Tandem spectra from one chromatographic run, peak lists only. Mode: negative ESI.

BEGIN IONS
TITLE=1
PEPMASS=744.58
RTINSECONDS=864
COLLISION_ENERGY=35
140.10 2
254.53 70
255.18 15
264.51 3
280.61 100
282.36 10
282.89 5
318.67 5
321.26 4
392.37 6
414.43 6
479.85 29
483.55 10
488.50 3
505.90 4
521.45 5
535.55 12
604.54 3
624.62 9
658.47 3
END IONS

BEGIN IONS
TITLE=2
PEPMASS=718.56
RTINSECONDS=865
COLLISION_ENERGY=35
254.67 100
255.66 2
340.41 2
358.57 1
384.44 1
388.28 2
410.47 4
416.18 2
428.33 4
445.46 2
453.70 3
454.56 2
458.76 7
461.97 3
468.32 2
472.43 9
474.72 2
479.74 9
484.56 1
494.43 1
512.69 2
514.36 1
532.44 10
534.36 3
538.38 4
554.42 5
569.42 2
578.59 2
594.72 4
638.61 2
658.65 2
672.48 4
678.64 3
698.81 9
718.17 8
718.67 10
END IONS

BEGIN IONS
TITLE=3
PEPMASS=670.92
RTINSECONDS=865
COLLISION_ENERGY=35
298.56 36
316.45 41
322.48 21
342.65 15
346.27 29
360.45 55
378.46 35
385.44 18
398.37 41
402.38 21
406.41 21
408.47 23
412.23 15
414.29 15
421.20 23
422.50 14
426.29 20
442.45 52
446.43 20
462.19 15
466.46 79
470.37 18
482.36 20
486.39 18
490.63 18
504.33 32
506.43 33
510.63 17
513.42 15
520.58 36
544.60 20
570.61 32
590.49 38
610.66 52
630.56 18
670.66 100
END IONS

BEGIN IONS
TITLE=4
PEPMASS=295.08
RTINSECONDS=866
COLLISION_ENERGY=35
112.54 9
122.23 5
128.06 8
152.37 6
164.33 5
167.65 11
168.23 12
186.62 12
188.28 6
190.29 9
193.20 6
198.60 7
214.05 11
226.24 18
228.34 12
230.17 19
234.34 20
235.08 11
246.20 4
250.44 7
254.31 100
266.37 31
267.00 9
274.38 37
END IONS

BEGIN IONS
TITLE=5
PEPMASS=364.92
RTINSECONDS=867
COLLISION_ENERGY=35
144.12 3
180.23 12
192.42 14
200.50 12
210.51 9
214.53 12
220.46 26
228.27 3
230.28 5
232.37 10
238.25 3
240.45 15
241.00 2
246.31 3
250.56 9
257.24 4
260.60 19
262.25 4
264.32 8
276.33 16
278.18 4
280.40 14
281.28 5
284.48 14
297.19 2
298.16 3
301.12 8
304.47 74
305.82 6
316.29 16
318.57 16
320.54 19
324.46 45
336.33 4
344.36 100
346.68 4
END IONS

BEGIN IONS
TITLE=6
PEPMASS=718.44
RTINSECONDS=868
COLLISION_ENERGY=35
254.64 100
328.25 1
330.85 2
348.48 3
352.50 2
356.47 5
394.23 2
436.56 4
448.41 2
462.60 3
464.41 4
469.36 1
474.48 2
479.58 3
480.39 2
488.28 4
492.29 1
509.37 3
510.39 2
518.49 2
597.42 1
618.57 2
638.64 1
640.48 1
718.43 18
END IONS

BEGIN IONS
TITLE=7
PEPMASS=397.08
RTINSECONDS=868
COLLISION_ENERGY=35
170.28 5
186.38 6
222.18 3
232.40 7
244.20 11
246.55 11
248.45 7
261.15 3
272.38 3
276.60 11
282.30 2
292.22 6
295.82 2
296.74 9
308.47 19
310.27 4
311.31 4
312.42 11
314.46 5
316.44 52
324.96 4
328.46 5
333.32 3
334.26 2
336.46 100
338.55 3
348.35 8
350.61 4
352.74 2
356.36 78
360.42 1
376.55 54
378.41 3
END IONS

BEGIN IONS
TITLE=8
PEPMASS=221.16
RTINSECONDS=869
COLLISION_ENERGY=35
104.23 9
110.34 8
116.40 15
123.99 5
132.24 24
134.11 5
136.31 29
148.34 13
149.05 8
152.38 22
154.32 100
156.28 24
160.42 51
172.43 9
173.16 3
176.37 38
180.32 38
181.14 1
192.19 69
200.30 49
201.00 12
203.28 11
END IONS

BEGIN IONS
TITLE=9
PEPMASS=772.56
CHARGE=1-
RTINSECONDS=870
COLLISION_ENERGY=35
280.54 100
282.50 31
283.46 7
308.31 12
308.86 13
309.54 21
322.40 7
344.56 15
368.48 12
376.26 6
378.37 10
392.55 10
396.39 15
398.26 6
418.34 6
437.31 12
444.45 4
450.52 34
454.38 6
484.54 6
506.48 7
522.54 3
524.40 6
543.49 13
566.44 7
END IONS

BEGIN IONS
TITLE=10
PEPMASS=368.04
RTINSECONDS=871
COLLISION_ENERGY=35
130.34 40
171.36 10
194.47 7
196.51 7
199.25 6
213.39 8
221.23 10
239.54 12
241.42 10
243.44 25
259.41 7
261.06 2
263.16 12
264.72 8
283.06 5
287.44 8
299.18 12
299.71 12
302.25 22
303.28 19
303.86 5
304.64 5
307.33 100
309.56 11
318.42 18
319.36 27
321.60 10
323.36 28
324.51 8
327.35 56
329.27 11
347.41 81
END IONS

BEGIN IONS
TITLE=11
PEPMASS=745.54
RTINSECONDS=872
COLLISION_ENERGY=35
154.95 5
254.62 76
255.27 15
255.80 45
279.99 27
280.67 38
281.48 100
282.45 5
368.19 11
370.46 6
374.62 9
376.32 14
383.40 14
413.40 6
421.51 9
431.48 8
471.36 12
479.78 20
480.84 9
488.45 9
493.37 9
497.62 8
505.68 12
519.60 14
541.54 12
557.58 3
584.37 5
621.49 9
645.48 12
685.65 5
699.04 8
724.78 6
745.35 71
END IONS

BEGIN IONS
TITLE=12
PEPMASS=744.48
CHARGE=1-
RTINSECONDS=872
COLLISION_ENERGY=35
226.53 5
254.51 59
280.57 100
341.04 13
346.51 10
382.40 8
416.50 6
427.43 11
432.29 19
496.35 5
515.34 3
535.54 10
578.56 13
END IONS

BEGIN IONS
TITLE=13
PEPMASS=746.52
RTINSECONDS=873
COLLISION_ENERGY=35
254.57 100
255.53 28
280.70 9
282.76 64
297.46 5
302.62 8
328.11 8
352.42 5
366.67 22
370.37 6
371.41 14
372.45 7
376.66 4
386.30 8
388.41 8
390.48 8
415.98 4
420.24 12
427.14 24
456.41 22
476.47 10
494.53 7
507.79 32
509.76 11
518.59 6
562.56 16
582.53 15
626.54 10
660.65 6
662.72 5
665.64 12
666.66 10
686.70 8
706.92 6
746.18 43
746.76 31
END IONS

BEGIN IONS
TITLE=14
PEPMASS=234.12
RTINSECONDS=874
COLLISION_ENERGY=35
117.99 18
125.49 7
143.94 9
167.13 23
173.46 9
174.00 9
175.71 7
185.16 9
193.30 27
205.27 32
213.39 23
213.89 100
END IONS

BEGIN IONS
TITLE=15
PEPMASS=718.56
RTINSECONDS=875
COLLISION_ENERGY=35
254.54 100
255.49 17
288.06 1
306.62 3
313.08 10
330.29 7
336.39 4
350.30 6
358.54 7
382.44 7
402.30 1
412.48 11
416.31 2
426.33 4
430.50 6
436.38 1
442.43 25
474.60 2
479.82 22
486.33 5
494.43 2
496.53 2
508.41 2
514.53 4
532.68 10
540.53 3
558.47 4
618.48 6
628.60 3
638.51 5
658.56 6
678.83 3
698.67 2
718.41 34
END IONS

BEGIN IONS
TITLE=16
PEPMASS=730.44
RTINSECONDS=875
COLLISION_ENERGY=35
254.69 43
280.67 17
307.14 6
308.46 3
309.67 4
318.36 5
334.33 5
338.64 7
372.60 6
374.54 4
402.51 12
407.40 9
414.50 4
418.60 10
438.31 4
446.78 20
448.33 3
450.52 4
463.50 9
464.40 9
465.80 12
473.75 11
485.37 3
491.75 100
504.69 4
543.54 4
546.47 9
550.68 4
566.31 4
570.12 19
582.60 9
630.85 10
670.81 14
710.65 15
730.22 28
730.73 6
END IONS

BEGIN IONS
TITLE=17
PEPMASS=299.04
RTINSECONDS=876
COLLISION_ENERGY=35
136.36 2
148.79 2
154.32 38
155.30 2
164.52 1
196.36 100
197.24 5
212.28 1
234.46 1
238.39 97
256.33 2
258.23 3
278.37 9
280.23 3
END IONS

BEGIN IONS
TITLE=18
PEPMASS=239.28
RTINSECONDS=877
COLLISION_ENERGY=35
110.64 5
114.23 4
132.29 4
134.29 16
150.00 6
152.42 4
154.30 69
154.99 10
170.88 12
174.34 8
178.47 29
190.30 7
190.77 4
194.49 100
195.68 6
196.17 48
197.52 6
198.25 30
210.44 9
218.55 18
222.28 3
239.34 3
END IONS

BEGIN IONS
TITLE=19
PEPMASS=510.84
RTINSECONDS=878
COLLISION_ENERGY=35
300.50 16
302.35 9
306.51 22
314.37 18
316.19 8
318.57 18
320.41 8
322.47 20
324.53 6
326.41 21
330.40 12
344.53 17
346.34 14
350.50 8
360.43 11
362.54 11
364.35 10
366.49 17
370.45 7
380.54 7
382.51 10
384.36 5
386.36 19
390.48 31
402.38 12
404.37 5
406.37 8
410.52 33
426.35 6
430.41 21
444.39 6
450.37 38
459.36 9
470.47 21
490.51 36
510.57 100
END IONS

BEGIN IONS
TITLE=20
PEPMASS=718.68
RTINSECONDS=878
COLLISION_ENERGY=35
254.59 100
255.67 12
282.00 4
310.24 6
316.62 4
336.39 9
338.46 6
344.45 4
350.27 15
366.45 5
382.02 10
386.52 3
388.40 7
392.26 4
398.54 12
406.53 8
416.40 3
426.59 10
432.31 4
444.50 6
454.35 5
470.52 6
474.48 5
479.73 17
490.56 13
494.57 4
498.72 3
514.36 8
516.60 3
534.57 7
549.24 4
618.67 9
658.59 4
678.62 4
698.52 11
718.76 41
END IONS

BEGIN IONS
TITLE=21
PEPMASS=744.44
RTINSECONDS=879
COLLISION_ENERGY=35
254.31 8
254.77 45
255.54 2
280.66 100
282.67 15
308.76 9
367.34 4
402.31 6
422.18 4
476.45 5
479.72 46
480.45 5
499.50 3
505.92 18
520.35 7
624.50 9
663.63 3
744.19 29
744.69 15
END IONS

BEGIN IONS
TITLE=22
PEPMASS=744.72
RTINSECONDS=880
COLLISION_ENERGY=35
254.59 99
280.61 100
281.35 5
282.05 5
283.60 4
340.38 7
360.39 5
368.31 12
376.41 7
381.42 5
388.71 13
394.34 4
398.28 5
406.55 8
410.50 8
420.33 5
431.62 5
432.38 5
454.38 5
456.41 9
460.60 12
464.43 16
474.45 25
479.78 19
498.48 5
504.70 11
518.55 8
538.79 7
560.70 13
568.76 12
572.52 16
598.68 5
624.65 9
656.89 7
684.67 22
744.74 19
END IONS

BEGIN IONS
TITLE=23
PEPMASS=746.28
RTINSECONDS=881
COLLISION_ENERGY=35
254.62 100
255.36 6
280.43 7
281.61 11
282.62 42
283.79 10
332.32 5
333.50 7
353.64 7
369.21 6
388.44 8
389.29 4
392.36 5
404.39 4
405.40 5
417.84 7
426.45 9
446.49 7
457.51 9
476.28 6
480.08 6
481.56 6
507.93 19
537.49 8
540.00 4
540.79 4
597.48 7
600.57 7
621.66 7
639.72 4
645.69 6
661.92 4
665.65 6
685.64 12
725.77 7
746.21 54
END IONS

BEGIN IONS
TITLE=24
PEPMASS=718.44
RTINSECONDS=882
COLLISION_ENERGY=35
254.65 100
255.91 5
282.53 3
362.38 4
419.17 3
423.62 8
434.53 13
442.37 3
448.54 2
456.49 3
461.61 3
462.33 4
469.55 3
479.75 16
486.32 6
489.53 4
497.54 2
502.35 3
512.73 1
514.49 6
554.05 4
658.77 1
678.63 3
718.37 30
END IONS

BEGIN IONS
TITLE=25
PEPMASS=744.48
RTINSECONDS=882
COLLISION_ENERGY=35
254.75 52
255.36 3
280.72 100
281.49 14
282.61 26
348.66 2
442.34 11
461.79 5
479.31 2
479.77 12
505.76 17
564.46 8
576.63 2
604.60 17
644.62 13
664.57 8
724.62 2
744.27 46
END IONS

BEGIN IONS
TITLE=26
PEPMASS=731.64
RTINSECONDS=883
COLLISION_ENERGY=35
254.70 31
255.74 7
310.45 8
319.41 7
336.65 7
346.52 12
348.21 8
354.37 24
379.37 8
390.24 8
402.72 14
403.41 17
407.53 12
414.64 16
422.31 16
432.43 7
441.52 10
443.75 14
465.62 13
466.86 10
472.59 21
473.62 21
474.97 13
491.81 66
492.77 45
498.09 16
507.50 14
525.65 13
547.44 9
587.69 17
591.52 10
611.64 8
631.61 27
651.63 10
711.79 27
731.37 100
END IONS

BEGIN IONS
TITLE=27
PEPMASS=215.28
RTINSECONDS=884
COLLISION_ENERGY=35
128.32 8
136.17 16
153.12 6
154.21 65
155.37 46
156.39 100
157.27 27
194.22 22
END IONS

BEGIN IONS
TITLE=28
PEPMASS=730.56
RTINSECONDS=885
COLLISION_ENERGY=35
254.54 53
281.38 8
340.78 7
356.50 6
378.55 7
402.81 12
410.40 9
412.43 13
420.37 9
422.37 13
452.82 24
456.57 7
466.40 17
473.75 29
478.36 7
484.33 10
491.89 100
494.45 9
506.76 24
508.45 10
522.40 14
526.47 6
542.53 20
544.35 9
546.72 15
566.56 8
590.45 9
604.46 7
626.64 10
630.18 15
662.76 15
670.62 17
690.61 13
710.60 15
730.36 22
730.80 28
END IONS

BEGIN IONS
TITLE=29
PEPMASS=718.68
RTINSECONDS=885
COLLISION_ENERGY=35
190.32 3
254.57 100
281.58 3
304.33 9
314.40 8
316.51 4
341.51 6
352.57 11
376.14 6
398.55 5
414.34 5
424.47 4
434.28 9
436.26 3
438.22 4
440.30 5
446.36 6
454.30 8
468.51 5
470.64 4
479.81 4
481.48 6
494.49 15
510.54 6
514.48 15
526.56 4
532.76 5
534.67 8
558.49 16
572.88 5
578.57 9
594.64 6
638.63 13
658.45 10
698.56 7
718.75 41
END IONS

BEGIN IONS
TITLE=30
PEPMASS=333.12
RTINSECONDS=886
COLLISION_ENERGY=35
110.06 2
112.27 6
158.16 2
162.38 4
180.33 6
188.49 7
192.42 9
208.32 17
210.76 1
214.15 2
216.25 4
224.04 2
228.35 26
244.41 17
248.47 4
252.12 5
264.42 12
266.33 8
272.32 8
272.85 2
286.39 5
292.37 16
304.48 6
312.40 100
313.89 2
317.39 12
333.43 4
END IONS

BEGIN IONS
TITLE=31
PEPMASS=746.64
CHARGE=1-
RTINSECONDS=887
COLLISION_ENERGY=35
190.34 14
254.17 48
254.59 100
282.72 71
304.50 10
312.15 64
342.69 14
386.54 12
388.46 21
396.39 17
406.38 10
408.24 19
412.30 40
414.37 31
424.55 14
426.38 19
434.30 14
440.36 12
444.58 10
448.35 19
452.35 17
454.51 14
462.44 29
474.58 24
478.51 29
480.58 21
494.39 14
496.40 12
500.61 14
502.50 21
510.63 36
522.54 71
540.69 17
562.50 38
578.98 38
666.49 57
END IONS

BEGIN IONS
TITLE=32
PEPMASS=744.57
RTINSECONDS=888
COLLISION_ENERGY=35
254.65 53
255.71 30
280.48 100
281.88 21
282.60 19
300.30 3
316.26 3
328.54 5
359.22 3
386.28 12
453.57 14
454.49 8
471.66 3
474.42 16
479.85 64
480.42 5
487.68 16
498.54 3
507.72 5
564.50 5
596.49 66
616.64 19
684.57 4
724.62 81
744.26 38
744.83 35
END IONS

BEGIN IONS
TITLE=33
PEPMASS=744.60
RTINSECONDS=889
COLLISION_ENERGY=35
254.83 84
280.66 100
281.04 4
282.66 10
298.26 3
308.57 9
323.16 16
360.58 9
392.25 21
402.42 3
412.50 3
428.33 5
432.29 6
448.39 9
464.56 12
468.42 13
479.75 43
505.86 10
510.50 12
516.52 4
518.62 10
523.70 8
526.46 3
528.50 18
538.62 13
540.49 10
544.61 10
551.52 7
560.76 14
564.27 7
580.63 5
598.46 12
600.69 7
604.59 7
684.72 5
724.66 10
END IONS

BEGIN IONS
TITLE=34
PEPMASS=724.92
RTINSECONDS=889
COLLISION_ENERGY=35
314.51 22
332.16 17
350.28 13
358.30 16
408.36 16
412.40 12
418.66 7
426.36 17
428.18 38
432.37 13
440.36 10
442.53 12
450.48 17
456.43 20
462.60 17
464.17 13
474.51 10
478.37 17
494.38 7
496.51 22
498.63 9
500.41 20
509.76 9
520.53 9
538.50 9
540.53 9
546.57 10
550.53 9
556.71 10
564.82 7
582.43 57
584.53 9
664.67 28
678.55 9
704.65 36
724.67 100
END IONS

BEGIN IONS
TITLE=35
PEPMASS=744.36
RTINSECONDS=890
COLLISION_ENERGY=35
242.45 6
254.59 76
280.58 100
282.60 5
308.85 5
321.41 4
333.54 11
354.30 1
398.66 5
419.37 2
444.41 4
447.43 4
461.70 1
478.39 6
479.74 30
505.80 8
509.46 1
548.16 12
559.37 4
560.43 2
566.42 2
577.68 2
578.72 3
595.65 5
599.62 2
620.86 4
663.60 10
704.76 5
723.75 2
744.31 68
END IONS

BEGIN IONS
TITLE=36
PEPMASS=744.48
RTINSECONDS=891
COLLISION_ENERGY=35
254.42 38
254.81 17
280.78 100
282.43 30
298.50 24
306.45 11
358.25 9
374.44 11
401.43 4
406.56 5
425.19 4
454.49 11
478.76 22
479.64 18
494.34 8
505.73 13
507.90 29
520.57 17
540.69 42
560.38 7
572.58 3
580.48 7
744.32 51
END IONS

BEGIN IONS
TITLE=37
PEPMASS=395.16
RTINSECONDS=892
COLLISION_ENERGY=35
174.38 25
177.48 8
230.56 13
244.29 13
247.16 8
250.53 16
268.35 8
270.58 10
288.45 3
290.37 3
291.48 4
306.39 35
310.75 24
314.65 36
316.13 8
322.30 8
324.50 11
326.48 25
330.50 10
334.38 100
334.96 23
335.76 4
354.29 93
374.35 72
END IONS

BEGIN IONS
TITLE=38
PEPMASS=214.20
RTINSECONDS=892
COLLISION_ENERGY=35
155.40 100
156.41 15
END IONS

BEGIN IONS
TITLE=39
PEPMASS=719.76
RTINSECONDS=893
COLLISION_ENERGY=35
254.53 64
255.69 41
300.42 16
302.32 5
315.24 5
318.48 12
336.44 9
343.34 8
366.46 9
375.36 5
387.36 7
391.59 5
401.14 31
406.29 10
407.30 7
415.43 7
418.90 8
425.54 7
469.54 7
480.72 8
485.42 7
489.77 7
495.69 15
513.45 12
515.43 11
535.58 7
539.45 8
551.52 7
554.64 6
579.56 13
595.70 7
639.75 8
659.63 5
679.69 26
699.51 15
719.78 100
END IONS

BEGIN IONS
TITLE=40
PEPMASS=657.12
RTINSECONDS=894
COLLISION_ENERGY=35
356.38 34
358.45 22
361.71 65
362.40 33
364.40 26
366.35 21
373.56 25
376.45 56
378.38 31
384.48 20
402.59 23
412.43 48
426.28 23
428.59 22
432.35 65
450.60 24
452.38 60
456.49 32
464.27 27
472.52 47
476.46 32
484.41 24
490.47 24
492.49 43
496.38 25
500.51 33
510.47 39
516.51 35
530.19 28
536.50 36
550.61 20
556.58 31
576.60 33
596.49 24
616.55 53
636.53 100
END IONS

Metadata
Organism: Mus musculus
MS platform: ABI Sciex 5500 QTrap
Preparation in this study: Lens homogenized in PBS, chloroform/methanol extraction with NaCl phase separation, dried organic phase reconstituted in chloroform/methanol; reversed-phase C18 LC, negative mode on ABI Sciex 5500 QTrap (EMS with IDA, precursor scans).
Genotype: wild type
Time: embryonic day 18.5
Method: EMS with IDA, negative mode, C18
Material: embryonic eye lens
Sample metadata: sample source: Eye lens tissue
Data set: Deficiency in glutathione peroxidase 4 (GPX4) results in abnormal lens development and newborn cataract
